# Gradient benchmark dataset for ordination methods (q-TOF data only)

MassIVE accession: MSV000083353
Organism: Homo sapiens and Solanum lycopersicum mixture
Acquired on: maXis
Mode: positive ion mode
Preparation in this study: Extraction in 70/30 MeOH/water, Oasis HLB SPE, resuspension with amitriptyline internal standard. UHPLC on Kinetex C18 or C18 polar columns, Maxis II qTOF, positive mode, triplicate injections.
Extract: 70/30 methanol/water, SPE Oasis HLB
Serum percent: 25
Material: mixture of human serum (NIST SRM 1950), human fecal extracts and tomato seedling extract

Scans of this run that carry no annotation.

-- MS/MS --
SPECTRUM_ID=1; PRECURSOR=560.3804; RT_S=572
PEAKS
95.0484:9% 113.0599:26% 183.0312:27% 187.0260:14% 197.0499:9% 209.0629:11% 209.0831:10% 211.0711:12%
277.2523:100% 278.2570:14% 295.2647:21% 309.1782:9% 381.1939:11% 411.2059:9%

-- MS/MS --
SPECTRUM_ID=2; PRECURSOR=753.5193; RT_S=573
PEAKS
125.0201:6% 377.2664:100% 378.2692:21% 399.2510:67% 400.2542:18% 401.2601:3% 403.2817:8%

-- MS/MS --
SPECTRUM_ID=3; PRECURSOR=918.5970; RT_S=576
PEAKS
227.1415:6% 319.2409:6% 337.2526:24% 338.2557:8% 339.2681:5% 357.2811:5% 490.2143:5% 490.2946:100%
491.2977:31% 492.3118:11% 508.3001:20% 526.3185:6% 882.6011:5% 900.6118:5%

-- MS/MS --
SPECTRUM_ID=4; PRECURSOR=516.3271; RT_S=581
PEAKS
104.0495:5% 116.0515:4% 132.0437:9% 134.0582:29% 147.1155:5% 160.0387:82% 161.0393:9% 176.0680:3%
177.1264:4% 178.0492:100% 179.0542:17% 196.0600:26% 238.0715:46% 239.0748:7%

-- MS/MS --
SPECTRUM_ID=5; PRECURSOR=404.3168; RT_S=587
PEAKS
105.0581:6% 120.0797:100% 121.0843:11% 131.0463:9% 159.0728:4% 166.0875:35% 233.0835:5% 237.0378:6%
339.2239:4%

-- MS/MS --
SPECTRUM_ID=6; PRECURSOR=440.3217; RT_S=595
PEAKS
137.0594:2% 158.0333:23% 159.0368:2% 160.0477:3% 176.0407:1% 176.9829:1% 191.0007:1% 197.0591:1%
199.0720:2% 305.2813:14% 306.2889:3% 422.3101:1% 438.1957:1% 440.3257:100%

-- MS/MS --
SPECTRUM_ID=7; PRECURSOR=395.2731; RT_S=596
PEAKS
116.9817:27% 148.9624:36% 158.9935:33% 170.9959:38% 173.0099:56% 174.9898:100% 176.9847:26% 177.0013:33%
181.0524:28% 185.0101:48% 189.0058:100% 191.0035:33% 199.0258:38% 203.0204:40%

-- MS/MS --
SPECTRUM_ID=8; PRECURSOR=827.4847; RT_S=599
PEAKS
107.0876:4% 161.1285:4% 357.2818:5% 365.1847:5% 381.3108:8% 407.3141:5% 415.2984:4% 468.3150:6%
470.3217:4% 485.3584:4% 519.2924:24% 549.2648:6% 566.5469:5% 827.4898:100%

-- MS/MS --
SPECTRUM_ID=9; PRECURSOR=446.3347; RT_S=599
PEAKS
149.0942:9% 150.0690:19% 151.0752:100% 152.0797:21% 165.0900:50% 166.0925:9% 177.0885:24% 189.1316:8%
191.1078:34% 192.1092:13% 205.1249:22% 231.1450:8% 233.1533:7% 400.3307:10%

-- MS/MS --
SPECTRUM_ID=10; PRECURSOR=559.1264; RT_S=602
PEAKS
197.0793:2% 223.0641:4% 224.0677:3% 225.0442:5% 226.0404:3% 227.0502:2% 285.0145:4% 286.0084:3%
287.0045:4% 299.0625:5% 301.0624:3% 357.0764:4% 358.0768:3% 559.1309:100%

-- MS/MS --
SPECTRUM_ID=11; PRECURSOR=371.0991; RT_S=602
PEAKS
149.0425:10% 167.0576:15% 267.0027:31% 268.0057:10% 268.9803:43% 269.9746:13% 281.0490:18% 283.0334:15%
285.0093:100% 286.0088:17% 287.0091:17% 299.0620:35% 300.0595:14% 301.0658:9%

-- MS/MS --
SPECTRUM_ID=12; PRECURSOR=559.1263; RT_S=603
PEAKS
223.0644:3% 224.0665:2% 225.0584:4% 227.0400:4% 286.0118:2% 287.0095:4% 299.0629:4% 300.0614:2%
301.0602:4% 303.0579:2% 356.0736:2% 357.0669:5% 358.0645:3% 559.1314:100%

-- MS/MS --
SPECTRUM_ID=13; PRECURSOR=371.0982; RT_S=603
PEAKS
149.0449:9% 167.0536:9% 169.0341:9% 267.0009:35% 268.9785:37% 269.9812:9% 281.0515:11% 283.0305:11%
285.0103:100% 286.0110:29% 287.0095:12% 299.0621:45% 300.0643:9% 303.0254:9%

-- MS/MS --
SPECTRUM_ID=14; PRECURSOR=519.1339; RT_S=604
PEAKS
147.0655:11% 149.0442:26% 167.0550:43% 168.0598:13% 225.0415:21% 239.0951:10% 281.0518:23% 282.0540:9%
283.0360:11% 299.0625:100% 300.0625:34% 301.0595:17% 344.9772:32% 359.0282:8%

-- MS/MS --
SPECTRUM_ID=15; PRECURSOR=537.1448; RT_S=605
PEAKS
167.0551:14% 223.0648:53% 225.0438:70% 226.0437:13% 266.9991:26% 281.0509:15% 285.0098:100% 286.0099:21%
287.0057:15% 299.0607:73% 300.0628:24% 355.0693:82% 356.0682:29% 535.2687:21%

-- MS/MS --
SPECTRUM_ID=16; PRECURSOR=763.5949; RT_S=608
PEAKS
250.1787:7% 355.2608:5% 379.2815:100% 380.2862:21% 381.2869:3% 407.3131:54% 408.3155:16%

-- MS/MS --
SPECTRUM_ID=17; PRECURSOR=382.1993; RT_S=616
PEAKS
130.9986:47% 132.9943:30% 142.9996:48% 157.0136:33% 170.9956:35% 174.9904:79% 176.9853:47% 185.0106:75%
187.0044:54% 189.0050:100% 191.0046:34% 199.0030:31% 199.0250:51% 203.0227:38%

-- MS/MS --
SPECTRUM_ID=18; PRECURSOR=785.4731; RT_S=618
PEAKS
184.0718:17% 401.2980:11% 405.2961:82% 406.3013:14% 407.3062:5% 447.3113:3% 491.2601:27% 492.2647:9%
535.2877:7% 536.2974:3% 783.4771:4% 783.5284:4% 783.5787:3% 785.4785:100%

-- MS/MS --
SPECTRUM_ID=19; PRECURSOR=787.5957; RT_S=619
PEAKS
184.0728:10% 403.2797:5% 405.2972:100% 406.3026:31% 407.3043:4% 785.4819:18%

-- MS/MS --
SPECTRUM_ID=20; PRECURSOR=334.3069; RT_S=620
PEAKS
84.0390:7% 93.0699:11% 95.0844:15% 98.0602:12% 109.0643:11% 109.0995:17% 110.0573:7% 117.0699:7%
121.0648:10% 126.0893:7% 154.1267:8% 182.1587:6% 253.2419:6% 334.3115:100%

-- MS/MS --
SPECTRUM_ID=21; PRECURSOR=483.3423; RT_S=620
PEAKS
113.0458:5% 121.0989:6% 135.1139:5% 139.1185:5% 171.0313:6% 209.0911:10% 221.1105:5% 223.0967:5%
241.1234:5% 283.2642:7% 374.0201:6% 481.3085:5% 481.3640:39% 483.3445:100%

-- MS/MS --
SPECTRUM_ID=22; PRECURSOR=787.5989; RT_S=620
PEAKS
184.0723:20% 405.2971:100% 406.3023:36% 407.3099:8% 491.2559:10% 785.1519:12% 785.4760:27%

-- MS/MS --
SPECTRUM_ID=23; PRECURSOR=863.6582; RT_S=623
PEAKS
405.2977:11% 481.3649:100% 482.3670:29% 483.3706:5%

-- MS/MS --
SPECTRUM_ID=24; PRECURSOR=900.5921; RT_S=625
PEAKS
136.0375:9% 309.2541:38% 337.2549:28% 339.2704:14% 355.2646:71% 356.2679:14% 357.2837:26% 492.3096:19%
508.3040:100% 509.3181:28% 526.3121:12% 864.5831:30% 865.5828:19% 900.6053:9%

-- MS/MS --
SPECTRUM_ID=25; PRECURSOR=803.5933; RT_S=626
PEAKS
285.2407:4% 361.2653:4% 405.2966:73% 406.3002:17% 421.2923:100% 422.2965:21% 423.2956:4%

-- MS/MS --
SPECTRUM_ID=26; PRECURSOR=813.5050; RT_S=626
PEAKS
145.0917:2% 184.0751:5% 209.0793:2% 259.2016:2% 319.2206:2% 335.2591:3% 405.2984:4% 406.3071:4%
433.3329:2% 519.2925:17% 520.2955:4% 535.2847:8% 536.2852:5% 813.5101:100%

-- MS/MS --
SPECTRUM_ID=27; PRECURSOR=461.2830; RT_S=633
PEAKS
137.0941:10% 149.0937:5% 164.0832:10% 165.0908:100% 166.0934:23% 173.0920:6% 175.1057:3% 177.0897:3%
189.1288:5% 191.0972:4% 205.1226:8% 231.1350:3% 401.2640:8% 414.3492:6%

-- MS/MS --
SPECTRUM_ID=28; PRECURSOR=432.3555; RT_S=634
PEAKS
122.0729:4% 135.0788:3% 150.0676:28% 151.0749:100% 152.0798:12% 153.0823:5% 164.0846:6% 177.0902:3%
189.0898:3% 191.1085:31% 192.1112:5% 217.1214:3% 414.3477:52% 415.3542:20%

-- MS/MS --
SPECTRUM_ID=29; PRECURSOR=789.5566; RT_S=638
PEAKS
173.0447:3% 184.0752:31% 185.0755:3% 335.2583:4% 395.2539:13% 396.2610:3% 397.2643:4% 407.3093:11%
408.3166:5% 415.2831:7% 416.2858:4% 771.5633:4% 787.5478:100% 789.5615:99%

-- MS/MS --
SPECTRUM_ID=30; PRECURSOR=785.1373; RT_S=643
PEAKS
109.0674:5% 123.0452:5% 145.1066:5% 184.0711:69% 251.1257:6% 255.1259:5% 312.2843:4% 313.2761:14%
335.2546:8% 349.2364:6% 524.4988:43% 525.4973:12% 622.0070:5% 785.1480:100%

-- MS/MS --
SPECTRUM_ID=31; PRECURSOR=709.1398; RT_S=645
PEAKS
107.0841:7% 109.0992:5% 133.0637:6% 224.0597:5% 225.0661:6% 259.1338:6% 323.1481:5% 337.2628:6%
539.3806:5% 546.4118:5% 547.4302:5% 597.4918:7% 599.5269:5% 709.1456:100%

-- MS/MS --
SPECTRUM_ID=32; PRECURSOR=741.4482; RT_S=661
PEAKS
116.9949:4% 122.1039:5% 138.1020:4% 243.0991:5% 306.2805:11% 307.2268:11% 307.2747:8% 337.2757:9%
369.3470:5% 491.2638:35% 492.2672:10% 629.4359:24% 630.4374:5% 741.4540:100%

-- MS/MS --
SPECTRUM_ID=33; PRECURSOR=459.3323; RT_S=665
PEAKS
97.0665:5% 149.0590:4% 153.0206:5% 194.1170:5% 224.0945:100% 225.0991:25% 226.0998:11% 237.1045:7%
312.1754:5% 361.2243:6% 375.2287:4% 403.2063:6% 431.3373:7% 459.3358:53%

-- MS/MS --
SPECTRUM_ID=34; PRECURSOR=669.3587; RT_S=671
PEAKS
97.1034:10% 208.1708:10% 286.0236:31% 288.0250:6% 306.2794:100% 307.2852:22% 318.0498:23% 319.0494:9%
320.0489:10% 346.0907:9% 364.0903:10% 496.4715:7% 622.0367:15% 669.3639:17%

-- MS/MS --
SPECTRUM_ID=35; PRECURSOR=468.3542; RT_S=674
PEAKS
79.0545:5% 109.0686:4% 123.0425:5% 125.0584:5% 181.0894:5% 186.0650:18% 223.0931:4% 305.2842:13%
400.9014:4% 468.3577:100%

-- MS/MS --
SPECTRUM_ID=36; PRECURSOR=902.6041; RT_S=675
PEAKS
236.0923:3% 321.2562:4% 339.2672:14% 357.2779:9% 492.3097:100% 493.3133:28% 494.3116:5% 510.3223:5%
848.5786:4% 867.5989:3% 884.6000:4%

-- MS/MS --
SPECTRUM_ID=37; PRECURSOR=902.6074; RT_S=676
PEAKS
321.2593:4% 339.2675:15% 340.2755:4% 357.2797:8% 492.3101:100% 493.3138:29% 494.3152:6% 510.3204:5%
866.5933:3%

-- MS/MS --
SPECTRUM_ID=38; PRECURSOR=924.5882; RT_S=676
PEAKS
468.3612:3% 532.3058:5% 533.3024:4% 922.0005:12% 922.0366:10% 922.6042:3% 923.0457:2% 924.5948:100%

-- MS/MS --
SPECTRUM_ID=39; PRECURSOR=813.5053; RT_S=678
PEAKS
180.1012:11% 181.1046:3% 184.0717:32% 185.0757:5% 255.2049:3% 304.1745:3% 317.2050:5% 366.2476:3%
519.2819:10% 521.2996:3% 535.2900:17% 536.2886:5% 587.2721:3% 813.5078:100%

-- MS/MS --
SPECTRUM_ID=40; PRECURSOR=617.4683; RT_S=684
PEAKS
199.0183:6% 289.9408:6% 335.2213:30% 337.2318:10% 393.9704:14% 413.9749:7% 455.9834:13% 457.9925:7%
475.9980:10% 477.9957:16% 540.0037:50% 558.0170:16% 615.4589:62% 617.4746:100%

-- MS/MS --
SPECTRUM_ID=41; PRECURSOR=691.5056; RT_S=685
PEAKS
181.0840:8% 211.0962:8% 223.0960:10% 269.1239:9% 353.2287:10% 381.1755:9% 409.2523:31% 410.2620:9%
522.5159:13% 688.4094:10% 689.3832:9% 689.4476:14% 689.4965:18% 691.5106:100%

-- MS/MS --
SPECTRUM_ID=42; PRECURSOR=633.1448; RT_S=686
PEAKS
223.0636:4% 224.0655:3% 225.0538:4% 285.0094:3% 286.0084:3% 287.0059:4% 299.0623:5% 300.0612:4%
301.0605:5% 355.0695:4% 356.0719:5% 357.0695:9% 358.0670:4% 633.1488:100%

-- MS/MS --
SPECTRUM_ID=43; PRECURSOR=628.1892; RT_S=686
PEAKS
223.0638:55% 224.0644:12% 225.0432:38% 266.9974:11% 281.0498:11% 285.0097:50% 286.0125:11% 299.0612:59%
300.0607:15% 355.0704:100% 356.0699:35% 357.0682:19% 359.0284:29% 371.1002:15%

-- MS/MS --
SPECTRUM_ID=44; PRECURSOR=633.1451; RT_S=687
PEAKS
223.0641:5% 224.0636:3% 225.0582:3% 227.0400:3% 285.0097:3% 286.0099:2% 287.0069:4% 299.0630:4%
301.0597:4% 355.0678:3% 356.0720:4% 357.0670:9% 358.0677:3% 633.1494:100%

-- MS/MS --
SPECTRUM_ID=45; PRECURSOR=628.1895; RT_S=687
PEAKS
167.0563:10% 223.0633:49% 225.0435:37% 266.9978:11% 281.0507:13% 285.0101:52% 286.0092:14% 299.0616:54%
300.0625:17% 355.0693:100% 356.0705:32% 357.0685:17% 359.0281:25% 371.1017:15%

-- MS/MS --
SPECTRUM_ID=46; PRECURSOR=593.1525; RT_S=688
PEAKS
167.0553:34% 221.0834:27% 239.0972:36% 267.0009:32% 285.0092:100% 286.0091:17% 287.0113:21% 299.0594:55%
344.9774:23% 355.0704:94% 356.0717:26% 357.0732:17% 418.9992:18% 419.9983:15%

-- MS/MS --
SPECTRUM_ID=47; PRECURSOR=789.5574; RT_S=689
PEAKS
119.0834:1% 184.0738:5% 185.0770:1% 219.1726:1% 275.1963:1% 357.2741:1% 358.2857:1% 397.2693:5%
398.2726:1% 415.2319:1% 415.2820:5% 416.2869:1% 789.5624:100%

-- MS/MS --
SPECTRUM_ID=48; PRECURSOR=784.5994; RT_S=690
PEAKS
109.0960:4% 133.1009:3% 161.1301:3% 184.0737:50% 215.1776:3% 223.0959:3% 339.2651:11% 357.2782:100%
358.2806:18% 359.2884:3% 713.5634:5%

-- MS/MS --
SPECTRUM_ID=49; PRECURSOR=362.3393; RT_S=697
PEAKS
93.0690:6% 95.0886:13% 96.0860:5% 107.0842:7% 117.0714:5% 121.0630:8% 123.0801:7% 166.1226:8%
179.1422:7% 196.1701:5% 200.9503:5% 210.1831:6% 306.2749:8% 362.3389:100%

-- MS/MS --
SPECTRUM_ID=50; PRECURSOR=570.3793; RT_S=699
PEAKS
182.0488:100% 194.0503:45% 195.0466:8% 196.0635:23% 197.0741:7% 250.1161:22% 251.1129:6% 284.2938:15%
502.3220:19% 504.3268:7% 514.3188:29% 515.3270:10% 568.5605:8% 570.3857:23%

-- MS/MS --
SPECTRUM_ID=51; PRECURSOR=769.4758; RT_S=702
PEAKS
184.0691:9% 224.1171:6% 243.0818:5% 263.1960:5% 357.2820:9% 362.3029:15% 489.2426:9% 491.2645:18%
492.2604:6% 519.2969:8% 599.4459:9% 659.5092:6% 767.4681:40% 769.4843:100%

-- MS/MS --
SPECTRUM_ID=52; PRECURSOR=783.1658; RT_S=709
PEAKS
125.0002:3% 184.0730:100% 185.0768:8% 221.1058:3% 643.2941:5% 783.1652:26%

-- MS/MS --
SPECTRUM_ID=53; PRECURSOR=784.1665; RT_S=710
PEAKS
184.0732:100% 185.0760:7% 186.0745:3% 643.2961:4% 784.1650:28%

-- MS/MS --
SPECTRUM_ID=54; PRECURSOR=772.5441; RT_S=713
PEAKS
109.0985:6% 123.0823:4% 142.0856:8% 184.0728:8% 255.2116:9% 313.2439:6% 313.2746:26% 314.2762:11%
362.3062:100% 363.3080:21% 380.3132:8% 460.2738:4% 712.5790:11% 713.5886:7%

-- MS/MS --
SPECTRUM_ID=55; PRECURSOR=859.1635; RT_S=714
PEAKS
162.0209:4% 299.0613:6% 299.1158:4% 341.0285:5% 859.1681:100%

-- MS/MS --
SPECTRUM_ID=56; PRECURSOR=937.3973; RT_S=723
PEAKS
105.0708:4% 150.1316:4% 299.1157:4% 363.1838:4% 491.2622:16% 520.3049:4% 657.3560:5% 769.4878:100%
770.4852:41% 771.4877:20% 772.4899:4% 934.1784:13% 935.1768:4% 935.5803:24%

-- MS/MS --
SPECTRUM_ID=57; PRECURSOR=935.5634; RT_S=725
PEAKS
491.2599:6% 519.2908:4% 537.2467:3% 657.3641:5% 658.3367:4% 681.3484:6% 769.4877:44% 770.4954:8%
774.5294:4% 935.5691:100%

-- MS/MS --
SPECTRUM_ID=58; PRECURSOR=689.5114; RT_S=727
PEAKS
107.0872:5% 261.2231:8% 294.2437:5% 353.1487:6% 409.2644:5% 575.5001:13% 589.4601:5% 686.4393:8%
687.4281:6% 689.5193:100%

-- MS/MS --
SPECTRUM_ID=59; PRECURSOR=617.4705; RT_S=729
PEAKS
290.9329:8% 321.2382:9% 331.9539:18% 335.2166:20% 339.2503:34% 393.9675:10% 413.9868:10% 455.9920:12%
475.9896:38% 477.9882:27% 540.0002:71% 558.0198:20% 561.2905:10% 617.4760:100%

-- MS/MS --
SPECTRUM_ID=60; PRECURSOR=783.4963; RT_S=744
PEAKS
123.1125:4% 184.0737:100% 185.0780:3% 253.1423:5% 505.2733:12% 519.2915:9% 520.2930:7% 783.5034:61%
